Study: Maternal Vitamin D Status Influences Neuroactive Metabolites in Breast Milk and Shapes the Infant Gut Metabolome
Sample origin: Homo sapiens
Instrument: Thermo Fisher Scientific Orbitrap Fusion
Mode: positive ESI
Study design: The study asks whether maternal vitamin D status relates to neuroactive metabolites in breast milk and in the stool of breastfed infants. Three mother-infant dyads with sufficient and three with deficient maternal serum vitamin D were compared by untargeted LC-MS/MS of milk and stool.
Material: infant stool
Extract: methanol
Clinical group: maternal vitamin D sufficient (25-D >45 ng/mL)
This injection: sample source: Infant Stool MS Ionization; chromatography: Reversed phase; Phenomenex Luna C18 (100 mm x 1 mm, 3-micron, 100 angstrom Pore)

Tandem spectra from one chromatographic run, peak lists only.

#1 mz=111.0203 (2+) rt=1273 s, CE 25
1) (69.0448,24%)
2) (77.9988,31%)
3) (87.0041,100%)
4) (88.0043,84%)
5) (97.0095,30%)
6) (99.5122,35%)
7) (113.9636,70%)
8) (115.9640,47%)
9) (131.9742,28%)
10) (133.9746,24%)

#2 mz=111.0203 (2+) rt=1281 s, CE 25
1) (69.0448,42%)
2) (87.0040,70%)
3) (96.0093,46%)
4) (97.0095,100%)
5) (98.5120,87%)
6) (108.5174,60%)
7) (111.0201,49%)
8) (113.9637,69%)
9) (115.9640,43%)
10) (131.9741,58%)

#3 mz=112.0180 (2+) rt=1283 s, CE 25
1) (88.0042,100%)
2) (88.5032,35%)
3) (89.0020,62%)
4) (97.0095,24%)
5) (98.0073,17%)
6) (99.5122,39%)
7) (100.5099,23%)
8) (115.9640,43%)
9) (117.9593,36%)
10) (202.0777,21%)

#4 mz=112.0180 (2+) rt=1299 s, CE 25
1) (88.0043,100%)
2) (88.5032,43%)
3) (89.0020,82%)
4) (97.0096,28%)
5) (98.0072,21%)
6) (99.5122,52%)
7) (100.5099,27%)
8) (115.9640,50%)
9) (117.9593,35%)
10) (202.0777,21%)

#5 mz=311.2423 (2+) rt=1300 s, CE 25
1) (95.0491,65%)
2) (99.5509,100%)
3) (100.0525,13%)
4) (125.0055,14%)
5) (138.0913,25%)
6) (173.5457,21%)
7) (202.0777,28%)
8) (209.1172,20%)
9) (237.1127,17%)
10) (311.2422,23%)

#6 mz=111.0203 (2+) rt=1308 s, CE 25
1) (69.0448,61%)
2) (87.0041,82%)
3) (96.0094,47%)
4) (97.0095,91%)
5) (98.5120,100%)
6) (99.5122,45%)
7) (108.5175,50%)
8) (113.9637,78%)
9) (115.9640,49%)
10) (131.9742,53%)

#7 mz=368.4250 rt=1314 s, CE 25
1) (368.4247,100%)

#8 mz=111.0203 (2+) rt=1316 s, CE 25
1) (69.0448,48%)
2) (87.0041,67%)
3) (96.0094,40%)
4) (97.0095,100%)
5) (98.5120,83%)
6) (108.5175,58%)
7) (111.0202,41%)
8) (113.9636,66%)
9) (115.9640,46%)
10) (131.9743,52%)

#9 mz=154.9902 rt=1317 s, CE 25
1) (59.9714,9%)
2) (72.9371,39%)
3) (85.0340,9%)
4) (90.9477,49%)
5) (112.9666,16%)
6) (113.9636,100%)
7) (114.0912,87%)
8) (131.9742,19%)
9) (136.8848,12%)
10) (150.9325,16%)

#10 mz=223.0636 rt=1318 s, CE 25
1) (113.9637,35%)
2) (114.9482,29%)
3) (132.9586,39%)
4) (137.9639,40%)
5) (155.9746,97%)
6) (156.9824,34%)
7) (177.9563,53%)
8) (182.9615,27%)
9) (200.9724,100%)
10) (202.0777,26%)

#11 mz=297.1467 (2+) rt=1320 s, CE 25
1) (95.0856,51%)
2) (173.5432,79%)
3) (202.0777,96%)
4) (256.2636,40%)
5) (264.3512,40%)
6) (271.9827,43%)
7) (279.2325,52%)
8) (299.0620,100%)
9) (300.0613,65%)
10) (389.5038,41%)

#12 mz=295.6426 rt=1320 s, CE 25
1) (58.0111,45%)
2) (99.0788,35%)
3) (144.9888,35%)
4) (150.9324,53%)
5) (202.0777,100%)
6) (237.2225,36%)
7) (277.2169,60%)
8) (278.2201,43%)

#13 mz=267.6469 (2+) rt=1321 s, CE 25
1) (91.6901,38%)
2) (133.8711,37%)
3) (139.5821,35%)
4) (150.2409,42%)
5) (150.9329,58%)
6) (150.9397,41%)
7) (202.0777,100%)
8) (305.8264,34%)
9) (342.1242,39%)
10) (446.4290,52%)

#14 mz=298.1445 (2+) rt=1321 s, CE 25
1) (85.9563,37%)
2) (166.9554,38%)
3) (173.5453,83%)
4) (174.6329,36%)
5) (202.0777,100%)
6) (205.3511,38%)
7) (216.6005,36%)
8) (301.0604,42%)
9) (325.1165,37%)
10) (334.2857,44%)

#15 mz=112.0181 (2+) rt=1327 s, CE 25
1) (88.0043,100%)
2) (88.5032,40%)
3) (89.0020,81%)
4) (97.0094,33%)
5) (98.0073,23%)
6) (99.5122,43%)
7) (100.5099,30%)
8) (115.9640,38%)
9) (117.9594,28%)
10) (202.0777,22%)

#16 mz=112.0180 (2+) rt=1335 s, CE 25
1) (88.0043,100%)
2) (88.5032,39%)
3) (89.0020,97%)
4) (97.0096,29%)
5) (99.5120,43%)
6) (100.0110,22%)
7) (100.5097,17%)
8) (115.9639,34%)
9) (117.9594,30%)
10) (202.0777,22%)

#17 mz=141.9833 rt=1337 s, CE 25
1) (60.0443,45%)
2) (86.9925,30%)
3) (100.0758,33%)
4) (100.1121,42%)
5) (101.0597,64%)
6) (107.0284,31%)
7) (114.8872,34%)
8) (118.9673,100%)

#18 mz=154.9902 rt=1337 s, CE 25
1) (71.9402,14%)
2) (72.9371,46%)
3) (90.9476,51%)
4) (99.0059,13%)
5) (112.9668,19%)
6) (113.9636,100%)
7) (114.0912,76%)
8) (131.9743,20%)
9) (150.9347,13%)
10) (150.9448,13%)

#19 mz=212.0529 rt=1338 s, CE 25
1) (88.8686,2%)
2) (114.9715,9%)
3) (128.9506,11%)
4) (146.9613,4%)
5) (202.0777,7%)
6) (212.0529,100%)

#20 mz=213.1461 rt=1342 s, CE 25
1) (66.0034,7%)
2) (148.9435,10%)
3) (149.9405,18%)
4) (202.0777,22%)
5) (213.1463,100%)

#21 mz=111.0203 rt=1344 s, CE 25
1) (69.0448,69%)
2) (72.9373,11%)
3) (87.0041,79%)
4) (90.9476,19%)
5) (96.0093,50%)
6) (97.0095,100%)
7) (100.0111,24%)
8) (106.0148,30%)
9) (111.0203,18%)

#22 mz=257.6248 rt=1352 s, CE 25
1) (78.8844,33%)
2) (121.1593,42%)
3) (131.8813,33%)
4) (171.0588,33%)
5) (202.0777,100%)
6) (204.1502,44%)

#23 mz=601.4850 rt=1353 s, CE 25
1) (197.0117,35%)
2) (202.0777,40%)
3) (213.0064,37%)
4) (214.9857,53%)
5) (229.0016,100%)
6) (281.1046,18%)
7) (345.0565,17%)
8) (371.2366,18%)
9) (373.2296,17%)
10) (601.4869,87%)

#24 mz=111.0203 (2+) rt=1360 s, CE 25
1) (69.0448,54%)
2) (87.0041,83%)
3) (96.0093,57%)
4) (97.0095,97%)
5) (98.5120,100%)
6) (108.5175,68%)
7) (111.0203,35%)
8) (113.9636,70%)
9) (115.9640,55%)
10) (131.9741,55%)

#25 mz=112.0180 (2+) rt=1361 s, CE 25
1) (88.0043,100%)
2) (88.5031,39%)
3) (89.0020,46%)
4) (97.0095,21%)
5) (99.5122,58%)
6) (100.5099,26%)
7) (115.9641,46%)
8) (117.9594,24%)
9) (133.9746,23%)
10) (202.0777,20%)

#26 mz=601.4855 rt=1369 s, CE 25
1) (84.0646,19%)
2) (190.1389,20%)
3) (197.0116,26%)
4) (202.0777,57%)
5) (213.0067,45%)
6) (214.9860,56%)
7) (229.0016,100%)
8) (247.0116,41%)
9) (267.0902,32%)
10) (601.4872,50%)

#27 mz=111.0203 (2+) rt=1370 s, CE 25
1) (69.0448,34%)
2) (77.9988,25%)
3) (87.0041,100%)
4) (88.0043,95%)
5) (88.5032,26%)
6) (97.0095,26%)
7) (98.5120,29%)
8) (99.5122,36%)
9) (113.9636,63%)
10) (115.9640,43%)

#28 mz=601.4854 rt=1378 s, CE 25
1) (150.9315,5%)
2) (150.9382,6%)
3) (202.0777,11%)
4) (213.0069,9%)
5) (214.9859,11%)
6) (229.0014,29%)
7) (232.9965,6%)
8) (267.0895,6%)
9) (283.0843,9%)
10) (601.4871,100%)

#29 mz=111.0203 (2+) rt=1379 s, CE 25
1) (69.0448,48%)
2) (87.0041,65%)
3) (96.0093,53%)
4) (97.0095,100%)
5) (98.5120,85%)
6) (99.5122,47%)
7) (108.5175,62%)
8) (113.9636,74%)
9) (115.9641,43%)
10) (131.9742,58%)

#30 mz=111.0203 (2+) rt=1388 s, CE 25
1) (69.0447,56%)
2) (87.0041,60%)
3) (96.0093,50%)
4) (97.0095,100%)
5) (98.5120,91%)
6) (99.5122,40%)
7) (108.5176,65%)
8) (113.9636,56%)
9) (115.9639,44%)
10) (131.9742,43%)

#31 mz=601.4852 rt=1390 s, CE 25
1) (197.0115,20%)
2) (198.9908,19%)
3) (202.0777,35%)
4) (213.0063,30%)
5) (214.9860,39%)
6) (228.9898,15%)
7) (229.0015,100%)
8) (267.0899,15%)
9) (281.1056,17%)
10) (283.0852,15%)

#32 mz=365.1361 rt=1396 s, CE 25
1) (150.9336,6%)
2) (150.9400,7%)
3) (202.0777,12%)
4) (202.0936,5%)
5) (213.0763,5%)
6) (215.8179,4%)
7) (237.8698,4%)
8) (301.2650,7%)
9) (339.0613,5%)
10) (365.1361,100%)

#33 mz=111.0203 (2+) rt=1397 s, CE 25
1) (69.0448,59%)
2) (87.0041,70%)
3) (96.0093,45%)
4) (97.0095,84%)
5) (98.5120,100%)
6) (99.5122,51%)
7) (108.5175,78%)
8) (113.9636,81%)
9) (115.9640,45%)
10) (131.9743,59%)

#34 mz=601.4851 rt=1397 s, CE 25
1) (150.9362,15%)
2) (197.0115,18%)
3) (202.0777,29%)
4) (213.0066,31%)
5) (214.9861,35%)
6) (229.0014,100%)
7) (267.0895,16%)
8) (281.1059,20%)
9) (485.9731,11%)
10) (590.0776,13%)

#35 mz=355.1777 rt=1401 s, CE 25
1) (121.8825,38%)
2) (202.0777,96%)
3) (206.1779,32%)
4) (224.0115,38%)
5) (227.1280,100%)
6) (294.0254,38%)
7) (306.3548,36%)
8) (308.8994,90%)
9) (355.1793,81%)

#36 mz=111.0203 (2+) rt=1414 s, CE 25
1) (69.0448,61%)
2) (87.0040,66%)
3) (97.0095,100%)
4) (98.5120,77%)
5) (99.5122,41%)
6) (108.5175,74%)
7) (111.0202,55%)
8) (113.9636,75%)
9) (115.9640,44%)
10) (131.9741,59%)

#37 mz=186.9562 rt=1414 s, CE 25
1) (51.9075,64%)
2) (122.9644,95%)
3) (130.1591,100%)

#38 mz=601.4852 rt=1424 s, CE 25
1) (197.0118,23%)
2) (198.9903,15%)
3) (202.0777,20%)
4) (213.0064,31%)
5) (214.9860,41%)
6) (229.0015,100%)
7) (247.0113,15%)
8) (267.0894,16%)
9) (281.1058,27%)
10) (283.0851,14%)

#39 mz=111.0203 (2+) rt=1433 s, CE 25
1) (69.0448,63%)
2) (87.0041,86%)
3) (96.0093,44%)
4) (97.0095,86%)
5) (98.5120,100%)
6) (99.5122,33%)
7) (108.5175,70%)
8) (113.9637,61%)
9) (115.9640,42%)
10) (131.9742,59%)

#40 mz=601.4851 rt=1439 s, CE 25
1) (197.0114,22%)
2) (202.0777,21%)
3) (213.0068,31%)
4) (214.9859,32%)
5) (229.0015,100%)
6) (232.9962,19%)
7) (247.0127,29%)
8) (252.0178,20%)
9) (267.0895,17%)
10) (281.1055,19%)

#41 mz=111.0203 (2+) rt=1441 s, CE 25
1) (69.0448,56%)
2) (77.9988,30%)
3) (87.0041,92%)
4) (88.0043,100%)
5) (97.0095,29%)
6) (98.5120,28%)
7) (99.5121,33%)
8) (113.9636,65%)
9) (115.9640,39%)
10) (131.9742,32%)

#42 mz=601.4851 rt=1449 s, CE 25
1) (197.0112,7%)
2) (202.0777,6%)
3) (210.9911,4%)
4) (213.0065,12%)
5) (214.9857,11%)
6) (229.0016,32%)
7) (267.0902,6%)
8) (281.1060,6%)
9) (283.0847,4%)
10) (601.4860,100%)

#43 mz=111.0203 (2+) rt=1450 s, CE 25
1) (69.0448,36%)
2) (77.9988,20%)
3) (87.0041,100%)
4) (88.0042,90%)
5) (97.0096,23%)
6) (98.5119,28%)
7) (99.5121,27%)
8) (113.9636,59%)
9) (115.9639,39%)
10) (131.9741,22%)

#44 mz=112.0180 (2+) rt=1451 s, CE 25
1) (88.0043,100%)
2) (88.5032,26%)
3) (89.0020,55%)
4) (97.0095,24%)
5) (99.5121,46%)
6) (100.5100,25%)
7) (115.9639,26%)
8) (116.9618,17%)
9) (117.9594,26%)
10) (202.0777,21%)

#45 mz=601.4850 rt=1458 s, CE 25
1) (197.0117,9%)
2) (202.0777,7%)
3) (213.0066,14%)
4) (214.9859,15%)
5) (229.0014,36%)
6) (267.0896,4%)
7) (281.1053,8%)
8) (283.0835,5%)
9) (299.0803,4%)
10) (601.4857,100%)

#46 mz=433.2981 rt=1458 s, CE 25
1) (202.0777,5%)
2) (213.0067,9%)
3) (214.9860,8%)
4) (229.0014,19%)
5) (267.0901,6%)
6) (281.1057,5%)
7) (283.0847,4%)
8) (297.1008,4%)
9) (393.2975,100%)
10) (433.2979,47%)

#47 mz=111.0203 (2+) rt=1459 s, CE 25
1) (69.0448,86%)
2) (87.0041,71%)
3) (96.0094,45%)
4) (97.0095,70%)
5) (98.5120,100%)
6) (108.5175,78%)
7) (111.0202,56%)
8) (113.9636,84%)
9) (115.9640,53%)
10) (131.9741,61%)

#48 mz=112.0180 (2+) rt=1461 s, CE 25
1) (88.0043,100%)
2) (88.5032,45%)
3) (89.0021,54%)
4) (97.0095,45%)
5) (98.0071,25%)
6) (99.5122,50%)
7) (115.9639,44%)
8) (116.9718,25%)
9) (117.9593,36%)
10) (202.0777,25%)

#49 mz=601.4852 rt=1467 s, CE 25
1) (197.0120,16%)
2) (202.0777,24%)
3) (213.0067,30%)
4) (214.9860,45%)
5) (229.0015,100%)
6) (230.0015,23%)
7) (232.9969,11%)
8) (267.0902,10%)
9) (281.1060,17%)
10) (283.0856,17%)

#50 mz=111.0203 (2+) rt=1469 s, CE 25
1) (69.0448,45%)
2) (77.9987,17%)
3) (87.0041,100%)
4) (88.0042,100%)
5) (97.0095,25%)
6) (98.5120,29%)
7) (99.5122,37%)
8) (113.9636,71%)
9) (115.9640,37%)
10) (131.9742,22%)

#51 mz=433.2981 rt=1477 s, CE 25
1) (197.0115,7%)
2) (198.9913,5%)
3) (202.0777,9%)
4) (213.0066,12%)
5) (214.9858,13%)
6) (229.0014,39%)
7) (267.0901,7%)
8) (281.1057,12%)
9) (393.2971,100%)
10) (433.2976,45%)

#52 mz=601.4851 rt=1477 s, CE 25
1) (197.0118,7%)
2) (213.0064,13%)
3) (214.9860,7%)
4) (229.0015,25%)
5) (232.9963,7%)
6) (247.0120,9%)
7) (252.0173,7%)
8) (267.0902,7%)
9) (281.1055,10%)
10) (601.4855,100%)

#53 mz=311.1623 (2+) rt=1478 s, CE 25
1) (90.3745,32%)
2) (110.7656,34%)
3) (127.6478,30%)
4) (157.5381,36%)
5) (157.7036,32%)
6) (173.5485,89%)
7) (200.0607,50%)
8) (202.0777,100%)
9) (462.2424,40%)
10) (509.0878,46%)

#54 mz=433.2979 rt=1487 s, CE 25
1) (202.0777,9%)
2) (213.0066,13%)
3) (214.9857,11%)
4) (229.0014,34%)
5) (230.0012,5%)
6) (267.0896,7%)
7) (281.1057,9%)
8) (283.0846,7%)
9) (393.2976,100%)
10) (433.2989,39%)

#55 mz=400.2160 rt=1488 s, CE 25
1) (71.0857,52%)
2) (85.1010,42%)
3) (101.0596,50%)
4) (111.0438,74%)
5) (129.0545,83%)
6) (144.0981,31%)
7) (147.0650,85%)
8) (202.0777,88%)
9) (255.1954,100%)

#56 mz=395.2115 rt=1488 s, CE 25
1) (63.9813,31%)
2) (150.9320,44%)
3) (150.9461,32%)
4) (150.9548,42%)
5) (202.0777,100%)
6) (234.7678,34%)
7) (336.1842,62%)
8) (337.1825,58%)

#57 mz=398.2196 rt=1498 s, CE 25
1) (85.1014,35%)
2) (111.0439,47%)
3) (112.0483,34%)
4) (121.0645,36%)
5) (129.0547,83%)
6) (147.0653,58%)
7) (202.0777,100%)
8) (271.1547,48%)
9) (297.2809,33%)
10) (308.3513,38%)

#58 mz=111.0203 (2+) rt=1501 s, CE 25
1) (69.0448,64%)
2) (77.9988,27%)
3) (87.0041,100%)
4) (88.0043,99%)
5) (97.0095,31%)
6) (98.5120,27%)
7) (99.5121,39%)
8) (113.9636,55%)
9) (115.9640,30%)
10) (131.9743,34%)

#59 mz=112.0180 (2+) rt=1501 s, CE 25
1) (88.0043,100%)
2) (88.5031,76%)
3) (89.0020,81%)
4) (97.0098,19%)
5) (98.0072,20%)
6) (99.5122,69%)
7) (100.5099,33%)
8) (115.9640,50%)
9) (117.9594,33%)
10) (202.0777,29%)

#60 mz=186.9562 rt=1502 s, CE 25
1) (51.0255,44%)
2) (67.0886,55%)
3) (77.9793,52%)
4) (100.0759,47%)
5) (117.8649,52%)
6) (130.1586,100%)
7) (150.9346,48%)
8) (150.9557,45%)

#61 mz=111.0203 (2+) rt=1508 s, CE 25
1) (69.0447,94%)
2) (87.0041,74%)
3) (96.0093,48%)
4) (97.0095,94%)
5) (98.5120,100%)
6) (108.5175,86%)
7) (111.0203,48%)
8) (113.9636,80%)
9) (115.9640,53%)
10) (131.9743,61%)

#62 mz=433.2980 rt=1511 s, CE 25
1) (197.0116,8%)
2) (202.0777,8%)
3) (213.0067,13%)
4) (214.9858,11%)
5) (229.0013,36%)
6) (247.0120,15%)
7) (252.0173,8%)
8) (281.1053,9%)
9) (393.2972,100%)
10) (433.2979,45%)

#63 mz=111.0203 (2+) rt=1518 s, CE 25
1) (69.0448,100%)
2) (87.0040,59%)
3) (97.0094,77%)
4) (98.5120,94%)
5) (99.5122,45%)
6) (108.5174,58%)
7) (111.0203,34%)
8) (113.9637,60%)
9) (115.9640,37%)
10) (131.9741,45%)

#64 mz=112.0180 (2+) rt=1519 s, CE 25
1) (88.0042,100%)
2) (88.5032,55%)
3) (89.0019,72%)
4) (97.0095,38%)
5) (99.5121,35%)
6) (100.5101,43%)
7) (115.9640,56%)
8) (117.9595,24%)
9) (133.9746,30%)
10) (202.0777,31%)

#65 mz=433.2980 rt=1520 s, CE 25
1) (213.0065,7%)
2) (214.9859,6%)
3) (229.0014,30%)
4) (232.9964,8%)
5) (247.0121,10%)
6) (252.0169,7%)
7) (267.0896,7%)
8) (281.1055,13%)
9) (393.2973,100%)
10) (433.2978,65%)

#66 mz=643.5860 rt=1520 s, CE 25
1) (155.0190,18%)
2) (171.0139,100%)
3) (194.0295,17%)
4) (202.0777,40%)
5) (213.0063,21%)
6) (229.0018,42%)
7) (252.0171,16%)
8) (271.2444,16%)
9) (391.3066,35%)
10) (480.2688,17%)

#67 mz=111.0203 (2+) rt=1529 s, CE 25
1) (69.0448,93%)
2) (87.0040,59%)
3) (97.0095,86%)
4) (98.5120,100%)
5) (99.5122,52%)
6) (108.5175,70%)
7) (111.0203,46%)
8) (113.9637,57%)
9) (115.9640,42%)
10) (131.9741,47%)

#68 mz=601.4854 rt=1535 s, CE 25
1) (197.0117,6%)
2) (213.0064,11%)
3) (214.9859,9%)
4) (229.0014,30%)
5) (247.0121,9%)
6) (252.0173,9%)
7) (267.0900,6%)
8) (281.1058,7%)
9) (297.1001,6%)
10) (601.4860,100%)

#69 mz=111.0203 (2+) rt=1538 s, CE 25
1) (69.0448,100%)
2) (87.0041,51%)
3) (96.0093,33%)
4) (97.0095,95%)
5) (98.5120,80%)
6) (99.5122,38%)
7) (108.5175,78%)
8) (111.0203,47%)
9) (113.9636,57%)
10) (131.9741,34%)

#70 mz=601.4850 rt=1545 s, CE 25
1) (197.0116,6%)
2) (202.0777,4%)
3) (213.0067,9%)
4) (214.9858,11%)
5) (229.0014,28%)
6) (230.0017,4%)
7) (267.0902,5%)
8) (281.1054,6%)
9) (297.1005,5%)
10) (601.4855,100%)

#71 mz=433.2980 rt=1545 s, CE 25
1) (197.0116,6%)
2) (213.0065,11%)
3) (214.9860,10%)
4) (229.0014,39%)
5) (267.0904,8%)
6) (281.1054,13%)
7) (283.0849,9%)
8) (297.1001,8%)
9) (393.2976,100%)
10) (433.2980,78%)

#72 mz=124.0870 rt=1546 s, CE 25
1) (83.0606,2%)
2) (124.0868,100%)

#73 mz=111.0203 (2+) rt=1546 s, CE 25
1) (69.0448,100%)
2) (87.0041,42%)
3) (97.0095,77%)
4) (98.5119,60%)
5) (99.5122,39%)
6) (108.5175,64%)
7) (111.0202,54%)
8) (113.9636,44%)
9) (115.9641,42%)
10) (131.9742,29%)

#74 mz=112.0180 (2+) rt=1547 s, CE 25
1) (88.0043,100%)
2) (88.5032,63%)
3) (89.0020,91%)
4) (97.0095,36%)
5) (99.5122,52%)
6) (100.5099,42%)
7) (115.9640,42%)
8) (117.9595,27%)
9) (133.9747,25%)
10) (202.0777,32%)

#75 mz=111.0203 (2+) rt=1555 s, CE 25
1) (69.0448,100%)
2) (87.0040,58%)
3) (97.0095,66%)
4) (98.5120,73%)
5) (99.5121,27%)
6) (108.5175,67%)
7) (111.0202,38%)
8) (113.9636,47%)
9) (115.9640,46%)
10) (131.9742,37%)

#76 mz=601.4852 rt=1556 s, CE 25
1) (197.0117,24%)
2) (198.9908,11%)
3) (213.0066,27%)
4) (214.9860,33%)
5) (229.0015,100%)
6) (230.0017,21%)
7) (230.9980,10%)
8) (267.0897,14%)
9) (281.1058,15%)
10) (283.0851,11%)

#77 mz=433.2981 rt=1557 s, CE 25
1) (197.0113,7%)
2) (213.0067,11%)
3) (214.9860,8%)
4) (229.0014,30%)
5) (247.0122,10%)
6) (252.0176,7%)
7) (267.0900,7%)
8) (281.1053,9%)
9) (393.2975,100%)
10) (433.2981,89%)

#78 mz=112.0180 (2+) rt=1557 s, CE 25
1) (88.0043,100%)
2) (88.5032,57%)
3) (89.0020,56%)
4) (97.0095,45%)
5) (99.5121,46%)
6) (100.5101,40%)
7) (115.9641,51%)
8) (117.9595,31%)
9) (133.9748,29%)
10) (202.0777,30%)

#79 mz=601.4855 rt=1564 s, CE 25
1) (197.0118,26%)
2) (202.0777,17%)
3) (213.0066,26%)
4) (214.9860,27%)
5) (229.0014,100%)
6) (230.0017,22%)
7) (247.0122,42%)
8) (252.0176,26%)
9) (267.0901,20%)
10) (281.1060,23%)

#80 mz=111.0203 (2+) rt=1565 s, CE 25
1) (69.0448,100%)
2) (87.0040,38%)
3) (96.0094,33%)
4) (97.0095,81%)
5) (98.5120,79%)
6) (108.5175,47%)
7) (111.0203,57%)
8) (113.9637,51%)
9) (115.9639,53%)
10) (133.9746,34%)

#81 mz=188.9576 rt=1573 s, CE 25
1) (106.9045,100%)
2) (147.9310,51%)
3) (150.9364,3%)
4) (165.9417,9%)

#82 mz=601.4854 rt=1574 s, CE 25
1) (197.0118,24%)
2) (213.0066,35%)
3) (214.9858,23%)
4) (229.0015,100%)
5) (232.9964,22%)
6) (247.0121,35%)
7) (252.0173,25%)
8) (267.0903,18%)
9) (281.1059,24%)
10) (283.0848,15%)

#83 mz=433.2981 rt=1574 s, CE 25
1) (197.0117,6%)
2) (213.0064,11%)
3) (214.9858,8%)
4) (229.0013,31%)
5) (267.0900,10%)
6) (281.1054,14%)
7) (283.0843,7%)
8) (297.1001,8%)
9) (393.2975,100%)
10) (433.2980,93%)

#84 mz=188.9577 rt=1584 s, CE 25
1) (106.9045,100%)
2) (147.9310,48%)
3) (150.9361,5%)
4) (165.9417,12%)

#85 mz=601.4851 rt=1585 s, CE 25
1) (197.0115,19%)
2) (198.9909,14%)
3) (213.0066,29%)
4) (214.9858,40%)
5) (215.9858,10%)
6) (229.0015,100%)
7) (230.0013,24%)
8) (267.0901,12%)
9) (281.1061,15%)
10) (299.0795,10%)

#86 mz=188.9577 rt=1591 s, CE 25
1) (106.9045,100%)
2) (147.9310,40%)
3) (165.9416,10%)
4) (188.9576,9%)

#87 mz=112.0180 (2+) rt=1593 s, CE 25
1) (88.5031,59%)
2) (97.0094,56%)
3) (98.0074,38%)
4) (99.5123,43%)
5) (100.0110,63%)
6) (108.5176,100%)
7) (109.5153,60%)
8) (115.9641,36%)
9) (133.9745,29%)
10) (202.0777,50%)

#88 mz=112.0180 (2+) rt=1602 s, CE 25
1) (79.4978,29%)
2) (88.0043,100%)
3) (88.5032,92%)
4) (89.0021,86%)
5) (99.5122,33%)
6) (100.5100,61%)
7) (115.9640,47%)
8) (117.9594,48%)
9) (173.5460,29%)
10) (202.0777,42%)

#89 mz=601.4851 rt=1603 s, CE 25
1) (197.0116,23%)
2) (213.0066,34%)
3) (214.9858,29%)
4) (229.0015,100%)
5) (247.0122,33%)
6) (252.0175,31%)
7) (267.0899,27%)
8) (281.1055,40%)
9) (283.0848,20%)
10) (297.1006,24%)

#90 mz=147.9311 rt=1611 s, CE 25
1) (64.9273,41%)
2) (81.9199,5%)
3) (89.9356,5%)
4) (105.9540,8%)
5) (112.9584,5%)
6) (123.9643,100%)

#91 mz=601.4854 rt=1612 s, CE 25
1) (197.0117,25%)
2) (213.0065,38%)
3) (214.9858,22%)
4) (229.0014,100%)
5) (232.9965,15%)
6) (247.0120,29%)
7) (252.0175,19%)
8) (267.0903,20%)
9) (281.1058,25%)
10) (283.0851,19%)

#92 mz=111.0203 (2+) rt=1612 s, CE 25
1) (69.0447,100%)
2) (87.0042,20%)
3) (88.5034,21%)
4) (97.0095,79%)
5) (98.5120,28%)
6) (108.5175,68%)
7) (111.0201,37%)
8) (115.9641,29%)
9) (133.9747,22%)
10) (202.0777,21%)

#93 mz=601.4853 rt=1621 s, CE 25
1) (197.0117,18%)
2) (198.9910,11%)
3) (213.0065,36%)
4) (214.9858,39%)
5) (229.0014,100%)
6) (230.0016,22%)
7) (247.0120,11%)
8) (267.0899,13%)
9) (281.1054,13%)
10) (283.0848,13%)

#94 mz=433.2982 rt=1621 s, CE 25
1) (197.0116,14%)
2) (202.0777,10%)
3) (213.0067,19%)
4) (214.9858,25%)
5) (229.0014,69%)
6) (267.0901,14%)
7) (281.1057,12%)
8) (283.0848,12%)
9) (393.2980,100%)
10) (433.2989,84%)

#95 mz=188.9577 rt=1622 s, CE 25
1) (106.9045,100%)
2) (147.9310,43%)
3) (150.9305,3%)
4) (150.9372,4%)
5) (165.9416,6%)

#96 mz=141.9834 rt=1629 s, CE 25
1) (82.9881,67%)
2) (83.0491,84%)
3) (100.1115,68%)
4) (118.9673,100%)
5) (125.0375,60%)

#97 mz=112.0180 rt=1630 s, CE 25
1) (82.0841,26%)
2) (83.0826,21%)
3) (96.9825,24%)
4) (97.0095,100%)
5) (100.0111,59%)
6) (112.0181,52%)

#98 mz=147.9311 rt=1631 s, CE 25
1) (64.9273,40%)
2) (105.9538,12%)
3) (123.9642,100%)

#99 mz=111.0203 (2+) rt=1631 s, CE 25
1) (69.0448,100%)
2) (97.0095,44%)
3) (98.5120,14%)
4) (99.5121,29%)
5) (108.5175,37%)
6) (111.0202,25%)
7) (113.9638,15%)
8) (115.9639,24%)
9) (133.9745,13%)
10) (202.0777,17%)

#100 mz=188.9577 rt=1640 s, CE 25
1) (106.9045,100%)
2) (147.9309,39%)
3) (165.9416,8%)
4) (188.9576,7%)
